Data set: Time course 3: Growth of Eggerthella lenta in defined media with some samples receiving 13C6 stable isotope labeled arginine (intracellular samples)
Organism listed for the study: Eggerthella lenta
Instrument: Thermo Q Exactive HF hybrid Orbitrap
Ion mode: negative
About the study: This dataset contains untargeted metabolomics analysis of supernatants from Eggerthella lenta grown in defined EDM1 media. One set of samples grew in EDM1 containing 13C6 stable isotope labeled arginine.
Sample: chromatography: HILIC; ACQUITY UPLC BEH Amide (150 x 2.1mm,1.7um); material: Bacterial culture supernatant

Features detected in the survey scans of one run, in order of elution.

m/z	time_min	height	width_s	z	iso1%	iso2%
117.0244	11.32	7.0e3	7	-	-	-
146.9326	11.34	1.7e4	20	-	-	-
190.9249	11.38	1.0e4	4	-	-	-
212.0178	11.40	1.4e4	35	-	-	-
174.9151	11.40	7.6e3	14	-	-	-
191.9285	11.42	1.0e4	36	-	-	-
143.0826	11.42	7.1e3	16	-	-	-
132.8955	11.44	9.1e3	53	-	-	-
119.0238	11.47	8.5e3	25	-	-	-
89.0397	11.47	8.0e3	61	-	-	-
177.0406	11.47	6.8e3	31	-	-	-
133.0507	11.48	2.7e4	122	-	-	-
117.0145	11.48	6.9e3	7	-	-	-
114.9899	11.50	7.1e3	32	-	-	-
100.9535	11.50	6.9e3	21	-	-	-
183.0823	11.50	6.7e3	5	-	-	-
146.9616	11.51	1.2e4	16	-	-	-
138.9069	11.51	7.3e3	20	-	-	-
158.0460	11.52	9.8e3	23	-	-	-
146.9714	11.55	1.3e4	8	-	-	-
90.9886	11.59	3.5e4	4	-	-	-
212.1348	11.59	1.1e4	12	-	-	-
212.0213	11.59	1.1e4	10	-	-	-
116.0134	11.59	9.4e3	4	-	-	-
190.9763	11.59	8.2e3	34	-	-	-
112.9647	11.59	8.1e3	10	-	-	-
102.9021	11.59	8.0e3	30	-	-	-
128.0099	11.59	7.9e3	14	-	-	-
146.9687	11.62	2.0e4	9	-	-	-
117.0244	11.62	8.8e3	29	-	-	-
128.0375	11.62	8.7e3	6	-	-	-
116.9959	11.63	1.5e4	19	-	-	-
116.0122	11.63	1.0e4	20	-	-	-
134.8362	11.63	9.0e3	40	-	-	-
180.9817	11.63	8.1e3	25	-	-	-
190.8815	11.63	7.9e3	32	-	-	-
257.9548	11.64	1.4e4	24	-	-	-
222.9138	11.64	8.0e3	20	-	-	-
117.0437	11.65	1.2e4	12	-	-	-
206.9180	11.70	7.3e3	29	-	-	-
150.9829	11.71	1.9e4	21	-	-	-
222.9850	11.71	7.6e3	27	-	-	-
154.9743	11.72	2.7e4	31	-	-	-
134.9880	11.72	7.1e3	22	-	-	-
152.9786	11.73	5.0e4	29	-	-	-
244.8848	11.75	6.9e3	15	-	-	-
179.0212	11.76	6.8e3	27	-	-	-
181.9770	11.78	1.1e4	28	-	-	-
212.0635	11.78	8.6e3	33	-	-	-
190.8788	11.78	8.2e3	12	-	-	-
119.0240	11.78	7.5e3	21	-	-	-
91.0205	11.80	3.9e4	6	-	-	-
117.0436	11.83	1.5e4	4	-	-	-
195.9680	11.83	8.8e3	22	-	-	-
128.0375	11.83	7.7e3	8	-	-	-
146.9724	11.87	1.2e4	27	-	-	-
61.9971	11.88	1.9e4	14	-	-	-
91.0071	11.89	2.0e4	20	-	-	-
61.9798	11.92	1.7e4	6	-	-	-
112.9646	11.92	1.0e4	16	-	-	-
116.9306	11.92	6.9e3	10	-	-	-
146.9347	11.94	1.9e4	6	-	-	-
128.0098	11.94	7.5e3	14	-	-	-
132.8409	11.94	7.3e3	13	-	-	-
89.0096	11.94	7.3e3	19	-	-	-
91.0201	11.96	4.7e4	5	-	-	-
